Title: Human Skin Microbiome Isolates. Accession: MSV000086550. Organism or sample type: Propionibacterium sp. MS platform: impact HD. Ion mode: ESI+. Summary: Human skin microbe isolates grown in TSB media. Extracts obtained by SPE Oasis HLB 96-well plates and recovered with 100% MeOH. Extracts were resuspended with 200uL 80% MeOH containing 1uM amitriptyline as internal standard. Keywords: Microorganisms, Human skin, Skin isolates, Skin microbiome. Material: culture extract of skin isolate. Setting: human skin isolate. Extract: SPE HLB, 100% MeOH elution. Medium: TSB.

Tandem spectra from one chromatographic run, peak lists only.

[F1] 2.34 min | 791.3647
84.048:180
127.059:170
129.075:655
155.058:170
171.054:270
189.066:155
212.121:186
244.112:145
286.126:127
299.159:364
316.122:141
338.174:166
343.151:219
382.201:262
400.212:323
430.204:127
444.205:191
454.225:145
465.241:166
483.252:327
484.254:124
501.263:324
527.242:306
545.256:315
556.306:237
596.286:149
600.296:197
614.297:434
615.297:151
632.307:479
633.312:209
658.288:260
676.299:560
677.300:194
747.374:247
791.364:999

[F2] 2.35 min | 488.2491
70.030:314
86.027:48
86.064:187
104.023:487
120.053:170
127.059:88
129.076:85
130.023:310
143.057:45
147.052:796
148.055:61
155.058:77
171.054:81
173.089:51
181.076:168
183.128:999
184.131:136
201.086:382
202.089:54
211.125:360
212.127:62
217.115:123
229.083:307
230.087:49
244.113:279
245.114:94
260.145:318
261.148:51
294.169:72
324.162:48
341.171:180
342.174:447
343.177:117
357.204:371
358.206:95
488.249:194

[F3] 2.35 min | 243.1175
70.030:131
84.012:999
84.048:130
85.016:43
86.064:539
98.028:54
98.944:93
103.025:71
104.023:41
110.042:126
115.059:43
116.957:48
120.053:232
130.023:144
132.076:150
152.084:47
154.049:88
181.076:42
197.108:72
228.084:44

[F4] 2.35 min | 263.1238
70.030:89
103.024:131
110.042:43
116.042:204
120.053:999
121.056:66

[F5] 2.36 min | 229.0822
70.030:47
115.026:76
125.043:466
142.040:49
153.078:106
181.076:999
182.078:74
183.071:856
184.074:84
229.079:52

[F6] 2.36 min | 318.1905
70.030:74
72.046:143
84.048:86
86.064:73
87.023:45
110.043:95
114.063:207
120.053:93
127.060:51
129.076:105
130.038:42
159.089:999
160.092:53
188.049:49

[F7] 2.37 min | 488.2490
70.030:470
84.011:63
86.028:98
86.064:258
104.023:509
115.059:89
120.053:301
127.060:131
129.075:163
130.023:314
143.056:108
147.052:952
148.055:81
155.058:152
171.054:174
181.076:182
183.128:999
184.131:149
197.108:65
201.087:357
211.126:370
212.126:65
217.116:220
227.086:63
229.084:284
243.119:69
244.113:498
245.113:169
260.145:315
294.169:100
341.171:310
342.174:450
343.178:106
357.204:385
358.206:88
488.248:213

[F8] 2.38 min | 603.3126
70.030:56
136.050:84
147.052:170
169.111:143
197.109:188
227.085:53
233.112:67
244.113:999
245.116:138
261.109:57
360.182:43
407.186:101
504.243:50
603.313:185

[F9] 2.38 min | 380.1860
70.030:221
84.012:167
84.048:60
86.064:81
104.022:55
110.042:145
112.059:95
115.058:60
120.052:53
127.060:64
129.075:171
130.023:535
136.050:49
147.052:312
147.087:48
155.059:61
157.084:60
167.060:70
171.055:64
173.106:53
183.102:104
183.128:141
185.072:54
195.057:66
200.131:64
213.069:116
227.096:128
244.149:144
255.094:183
272.121:999
273.124:129
315.166:542
316.168:95
358.146:56
375.172:344
376.175:86

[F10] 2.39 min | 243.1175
70.030:134
84.012:999
84.048:134
85.014:50
86.064:720
91.023:86
96.981:50
97.008:44
98.945:133
103.024:94
105.041:45
110.041:173
120.052:293
121.056:42
122.998:110
129.075:48
130.023:70
130.036:62
132.075:272
139.032:98
154.049:61
166.045:95
167.031:67
183.128:43
184.059:53
197.109:79
199.070:89
227.068:470
228.080:56

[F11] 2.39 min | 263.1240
70.030:96
103.024:157
116.042:145
120.053:999
121.057:90

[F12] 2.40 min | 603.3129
70.030:66
136.050:97
147.052:187
169.111:151
197.109:186
227.085:61
233.112:78
244.113:999
245.116:143
261.109:57
360.182:46
407.185:92
504.241:45
603.312:163

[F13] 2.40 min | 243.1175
70.030:115
84.012:999
84.049:122
86.064:645
91.023:48
96.980:53
97.009:125
98.945:166
103.024:52
105.038:71
110.042:107
120.053:201
123.000:129
129.075:49
130.023:50
132.075:159
133.062:42
139.033:76
151.061:41
154.049:89
166.045:139
167.028:78
184.057:100
197.108:91
199.069:108
209.055:83
227.068:631
228.073:47

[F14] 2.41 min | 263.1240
70.030:96
84.048:41
103.024:175
110.042:45
116.042:168
120.053:999
121.056:66
129.076:45

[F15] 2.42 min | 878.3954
119.053:57
127.060:64
129.076:68
155.057:116
171.054:91
189.067:87
203.084:476
213.069:169
230.097:537
231.098:71
242.099:59
244.114:168
256.114:86
274.125:162
284.112:454
285.112:79
286.125:85
376.142:170
393.170:242
394.173:64
419.186:101
447.182:182
468.200:60
486.215:999
487.218:208
513.227:80
603.310:133
648.299:87
649.283:340
650.288:136
658.283:90
676.294:465
677.298:198
875.423:112
876.432:91
878.396:255

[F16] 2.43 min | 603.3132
70.030:58
136.050:102
147.052:188
169.111:148
197.109:192
227.085:55
233.112:75
244.113:999
245.116:145
261.109:56
360.182:42
407.186:88
504.242:48
603.313:159

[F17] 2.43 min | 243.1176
70.030:151
84.011:999
84.047:142
85.017:46
86.064:901
96.979:47
97.009:105
98.028:46
98.944:176
103.024:68
105.040:98
110.043:115
116.959:56
120.052:239
121.036:41
122.069:42
122.998:177
125.014:43
129.041:40
129.075:56
130.023:44
130.038:57
130.975:57
132.075:252
139.031:134
153.079:48
154.049:59
166.045:143
167.030:72
184.057:104
197.108:120
199.069:127
209.058:62
227.067:677

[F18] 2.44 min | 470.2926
70.030:209
84.048:47
86.028:66
86.064:190
110.042:62
115.058:68
120.053:56
127.060:101
129.076:143
130.023:192
136.050:63
143.056:65
147.052:567
148.054:53
155.058:100
169.111:42
171.054:115
183.128:999
184.131:138
189.066:58
211.125:586
212.128:103
260.145:260
357.203:368
358.206:93
470.292:118

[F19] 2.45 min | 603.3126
70.030:107
86.027:41
115.058:49
127.060:63
129.075:63
136.050:104
143.056:40
147.052:200
155.058:84
169.111:154
171.054:77
189.066:49
197.109:198
227.085:69
233.112:79
244.113:999
245.115:145
261.109:67
407.185:81
504.242:48
603.312:136

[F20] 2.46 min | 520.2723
70.030:259
84.012:82
86.028:87
86.064:191
101.040:119
110.042:49
115.059:100
120.053:72
127.060:137
129.076:196
131.091:59
136.049:169
141.076:54
143.056:93
143.093:58
155.058:147
165.031:83
171.054:164
182.060:304
183.128:999
184.131:140
187.087:64
189.067:51
211.125:299
212.126:59
226.101:80
242.134:115
244.113:49
247.092:268
248.093:55
292.116:773
293.102:475
294.105:110
310.128:196
339.193:181
520.272:55

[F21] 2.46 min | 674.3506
70.030:44
147.052:116
155.058:44
171.054:46
227.086:44
233.112:137
244.113:999
245.116:124
261.109:84
268.152:51
407.186:42
504.241:163
505.245:54

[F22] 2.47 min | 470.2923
70.030:393
84.048:155
86.027:278
86.064:369
102.025:70
110.042:173
115.058:177
120.053:154
127.060:264
129.075:510
130.024:218
136.050:225
141.076:94
143.056:228
143.093:147
147.052:558
155.058:284
166.066:75
169.111:122
171.054:392
183.128:999
184.132:127
189.066:402
193.077:84
197.084:85
197.109:77
211.125:547
212.126:129
226.102:118
226.136:79
242.098:69
260.146:265
268.119:68
357.203:328
358.206:75
470.292:131

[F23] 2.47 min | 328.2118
70.030:344
72.046:53
84.047:73
86.064:66
110.042:71
120.053:45
129.076:110
136.050:51
169.111:77
183.128:48
229.137:999
230.139:72

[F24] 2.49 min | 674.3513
70.030:46
147.052:120
171.054:47
227.085:43
233.112:135
244.113:999
245.116:132
261.108:77
268.151:48
407.186:48
504.241:159
505.245:55

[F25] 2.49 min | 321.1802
70.030:233
84.048:485
86.064:86
110.042:999
111.045:54
120.053:296
129.075:168
138.041:41
156.053:52
166.038:374
166.064:48
175.097:43
176.096:71
178.112:128
197.145:90
221.122:56
223.137:143
233.123:91
234.107:186
235.104:108
251.134:231
263.124:368
264.128:50
279.131:81

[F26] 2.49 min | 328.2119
70.030:399
72.046:69
84.048:88
86.064:70
110.042:83
120.053:79
129.075:132
169.110:65
183.127:54
215.119:46
229.137:999
230.140:72

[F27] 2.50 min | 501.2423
70.030:165
84.048:50
86.028:74
86.064:72
99.024:70
110.042:56
115.058:90
120.053:45
127.060:101
129.076:207
130.023:142
132.054:80
143.056:72
143.093:60
147.052:494
155.058:102
159.067:89
169.110:43
171.054:123
187.066:149
198.104:46
226.101:77
227.085:119
230.112:95
244.113:999
245.116:148
258.109:44
372.214:43

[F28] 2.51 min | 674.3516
70.030:41
147.052:132
227.086:43
233.111:148
244.113:999
245.116:135
261.108:77
268.151:49
407.186:44
504.241:164
505.244:53

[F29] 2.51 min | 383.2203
70.030:145
86.064:62
110.042:46
116.042:71
127.060:999
128.063:74
129.075:54
155.058:944
156.060:84
183.129:45
215.121:79
240.154:53

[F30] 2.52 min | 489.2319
70.030:223
86.027:47
86.064:44
120.053:202
127.059:62
129.075:108
143.056:49
143.093:50
147.051:61
155.058:68
171.054:96
217.115:374
218.119:76
244.113:224
245.098:999
246.100:142
341.172:128
392.173:47

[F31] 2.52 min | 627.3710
70.030:81
86.064:45
129.076:87
147.052:186
155.058:53
169.111:131
171.054:53
183.128:152
197.109:236
199.088:67
211.125:149
217.100:367
218.103:46
227.086:67
240.119:82
244.113:999
245.115:113
292.189:60
294.169:100
310.201:85
312.180:252
313.183:53
318.154:184
319.157:42
369.183:86
383.256:53
387.195:77
391.190:97
393.242:72
411.253:308
412.256:86
484.251:41
528.300:61
627.370:211

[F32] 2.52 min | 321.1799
70.030:234
84.048:501
86.064:114
110.042:999
120.053:384
122.042:42
129.075:302
130.060:45
136.050:135
138.039:43
156.053:106
166.038:343
166.064:90
169.111:46
176.096:72
178.112:121
183.128:40
197.144:71
217.116:45
221.123:62
223.137:154
224.157:42
231.107:56
233.123:109
234.107:210
235.102:121
251.134:230
263.124:362
279.132:72

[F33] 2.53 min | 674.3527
70.030:44
147.052:136
227.085:47
233.112:142
244.113:999
245.116:136
261.108:75
268.151:46
407.186:44
504.242:141
505.244:48

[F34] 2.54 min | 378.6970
70.030:330
84.048:328
86.064:118
88.007:76
110.042:957
120.053:224
127.060:487
129.076:813
130.079:79
139.061:93
155.058:592
166.038:425
166.063:83
176.097:112
178.112:114
184.087:107
209.073:215
217.115:67
221.121:89
223.137:220
224.157:169
226.101:191
233.122:66
234.107:243
235.103:157
244.112:134
251.134:429
252.152:115
263.124:999
264.128:181
336.157:91
339.192:157
351.241:75
357.203:67
361.225:69
364.166:102

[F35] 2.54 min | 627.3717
70.030:118
86.064:69
129.076:97
147.052:178
155.058:69
169.111:256
171.054:65
171.091:69
183.128:262
197.109:470
198.112:67
199.088:115
211.126:312
215.121:72
217.100:716
218.104:82
240.118:82
244.113:999
245.115:116
268.151:80
292.189:108
294.169:180
310.201:171
312.180:504
313.183:104
318.154:355
319.157:67
369.184:91
383.257:93
387.195:84
391.191:92
393.242:118
411.253:548
412.256:155
528.300:122
627.371:358

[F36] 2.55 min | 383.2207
70.030:217
86.064:90
110.042:45
116.043:73
127.060:999
128.063:74
129.075:46
155.058:943
156.060:75
169.111:52
183.127:41
215.121:423
240.155:44
272.146:83

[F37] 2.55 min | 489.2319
70.030:310
84.048:42
86.028:62
86.064:79
120.053:252
127.060:82
129.076:140
143.056:56
143.093:57
147.052:89
155.058:69
171.054:101
183.127:47
211.125:42
217.115:432
218.119:85
226.101:51
227.086:64
244.113:272
245.098:999
246.101:145
279.121:58
341.172:155
392.175:41

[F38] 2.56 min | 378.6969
70.030:311
84.048:374
86.064:93
88.007:75
110.042:990
111.045:70
120.053:203
127.060:227
129.075:896
130.078:71
139.060:78
155.058:236
156.053:76
166.038:452
166.063:82
176.097:122
178.112:103
184.088:90
209.073:197
221.122:96
223.138:209
224.158:140
226.101:198
233.122:73
234.107:266
235.104:163
244.113:140
251.135:451
252.150:94
263.124:999
264.128:182
336.157:107
339.192:145
351.240:68
357.204:67
364.166:109

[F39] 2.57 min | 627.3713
70.030:236
86.028:99
86.064:135
120.053:104
127.060:133
129.076:194
143.057:96
147.052:158
155.058:182
169.111:379
171.054:230
171.090:118
183.128:399
189.067:98
197.109:616
198.110:98
199.088:181
211.126:409
215.121:112
217.100:999
218.103:113
240.118:99
244.113:853
268.151:109
292.189:161
294.168:268
310.201:215
312.180:643
313.183:128
318.154:500
383.258:121
393.242:170
411.253:776
412.256:232
528.300:166
627.370:481

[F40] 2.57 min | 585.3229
70.030:181
86.028:98
86.064:119
101.041:139
115.058:172
120.053:93
127.060:126
129.075:133
143.057:119
143.093:79
148.036:148
155.058:149
169.111:225
171.054:340
189.067:106
197.109:281
198.105:229
199.088:92
214.136:114
226.101:999
227.100:140
242.134:129
244.113:120
270.130:93
307.165:87
325.176:233
339.192:269
341.173:90
344.172:160
371.184:132
389.196:75
438.265:108
469.227:107
486.252:425
487.256:142
585.323:318
